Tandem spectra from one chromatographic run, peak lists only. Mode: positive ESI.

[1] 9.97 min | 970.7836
strong (>30%): 970.776
medium (5-30%): 625.517 649.514
weak (<5%): 88.116 116.144 531.477 623.501 651.532 673.458 953.759

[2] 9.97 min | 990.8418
strong (>30%): 990.842
medium (5-30%): 88.113 601.521
weak (<5%): 337.266 603.526 615.487 921.798

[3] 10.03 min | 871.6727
strong (>30%): 550.489 573.485 574.489 575.501 576.504 597.486 598.489 600.504 854.727
medium (5-30%): 572.473

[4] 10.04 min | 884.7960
strong (>30%): 587.501 599.500 867.740
medium (5-30%): 585.484 589.517 597.485 601.516
weak (<5%): 849.732

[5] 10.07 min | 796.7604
strong (>30%): 496.441 497.446 522.457 523.463 525.474 550.490 551.491 578.518 579.522
medium (5-30%): 524.474

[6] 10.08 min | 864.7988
strong (>30%): 864.791
medium (5-30%): 88.113
weak (<5%): 524.478 549.492 551.501 565.499 577.514 591.483 605.557 847.718

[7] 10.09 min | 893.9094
strong (>30%): 88.114 102.129
medium (5-30%): 89.118 578.519 579.526 580.532 619.512 876.724 876.789 878.746

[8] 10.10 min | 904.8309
strong (>30%): 102.129 904.825
weak (<5%): 88.114

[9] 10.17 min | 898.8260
strong (>30%): 599.499 601.514 881.752
medium (5-30%): 263.237 603.528 863.744
weak (<5%): 265.252 337.273 339.289

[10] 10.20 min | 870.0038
strong (>30%): 88.114 89.117 573.481 587.503 598.490 601.520 613.510 851.745
medium (5-30%): 525.473 572.592

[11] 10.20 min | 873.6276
strong (>30%): 574.490 575.502 576.504 578.521 599.502 600.505 856.744
medium (5-30%): 573.486 577.517 602.521

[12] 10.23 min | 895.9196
strong (>30%): 88.114 89.118
medium (5-30%): 116.144 597.482 598.501 599.500 600.517 608.557 878.713
weak (<5%): 878.700

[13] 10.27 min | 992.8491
strong (>30%): 992.858
medium (5-30%): 88.113 975.689
weak (<5%): 523.469 549.482 550.488 577.509 705.453 957.881 975.794

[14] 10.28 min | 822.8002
strong (>30%): 523.469 549.485 551.502 577.515
medium (5-30%): 521.456 605.549 805.725
weak (<5%): 265.253

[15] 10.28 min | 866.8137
strong (>30%): 866.810
medium (5-30%): 88.113 524.470 578.508
weak (<5%): 523.472 549.482 550.470 550.491 550.515 806.708

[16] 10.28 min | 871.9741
strong (>30%): 573.497 574.488 575.501 576.521 597.467 598.493 599.504 600.496 601.490 854.724

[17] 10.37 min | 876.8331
strong (>30%): 576.505 577.511 578.521 579.524 602.521 603.524
medium (5-30%): 575.502 601.518 605.541 859.764

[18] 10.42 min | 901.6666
strong (>30%): 601.515 602.518 603.531 604.534 884.774
medium (5-30%): 599.501 600.504 628.535 866.763
weak (<5%): 339.289

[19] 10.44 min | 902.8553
strong (>30%): 601.513 602.519 603.526 604.535 605.538 885.778
medium (5-30%): 600.505 629.541 867.768
weak (<5%): 599.500

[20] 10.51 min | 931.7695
strong (>30%): 931.763
medium (5-30%): 631.552 632.560
weak (<5%): 577.515 603.510 605.533 630.559 633.569 634.591 914.835

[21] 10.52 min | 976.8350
strong (>30%): 116.145 976.842
medium (5-30%): 117.146 629.543 631.553 631.574 649.510 677.557
weak (<5%): 88.116 629.565

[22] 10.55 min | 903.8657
strong (>30%): 603.532 604.535
medium (5-30%): 602.520 606.550 886.791
weak (<5%): 265.253 601.519 605.548 630.551

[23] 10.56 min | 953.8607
strong (>30%): 603.536 604.537 606.551 651.533 652.533 654.549 936.814
medium (5-30%): 605.551 653.541 656.572

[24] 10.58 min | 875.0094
strong (>30%): 575.501 577.517 601.517
medium (5-30%): 603.531 857.755

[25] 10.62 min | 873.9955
strong (>30%): 574.487 575.502 576.505 591.532 600.503 602.521 856.747
medium (5-30%): 573.487 599.501 603.531

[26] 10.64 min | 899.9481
strong (>30%): 599.501 600.504 601.517 602.520 882.758
medium (5-30%): 578.517 603.531 604.537
weak (<5%): 577.515 626.523

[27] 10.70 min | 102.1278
strong (>30%): 60.085 102.130
medium (5-30%): 58.068 60.048
weak (<5%): 72.084 74.099

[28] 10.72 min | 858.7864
strong (>30%): 601.517 858.783
medium (5-30%): 573.484 575.502

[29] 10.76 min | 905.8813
strong (>30%): 603.530 604.533 605.545 606.548
medium (5-30%): 577.516 578.519 631.562 632.566 888.805
weak (<5%): 608.562

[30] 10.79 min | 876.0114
strong (>30%): 575.501 576.505 577.517 578.521 601.515 602.518
medium (5-30%): 590.551 603.529 604.534 858.759

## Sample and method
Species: Homo sapiens
Sample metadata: treatment: before acute exercise; material: subcutaneous adipose tissue; method: QTOF positive mode
Title: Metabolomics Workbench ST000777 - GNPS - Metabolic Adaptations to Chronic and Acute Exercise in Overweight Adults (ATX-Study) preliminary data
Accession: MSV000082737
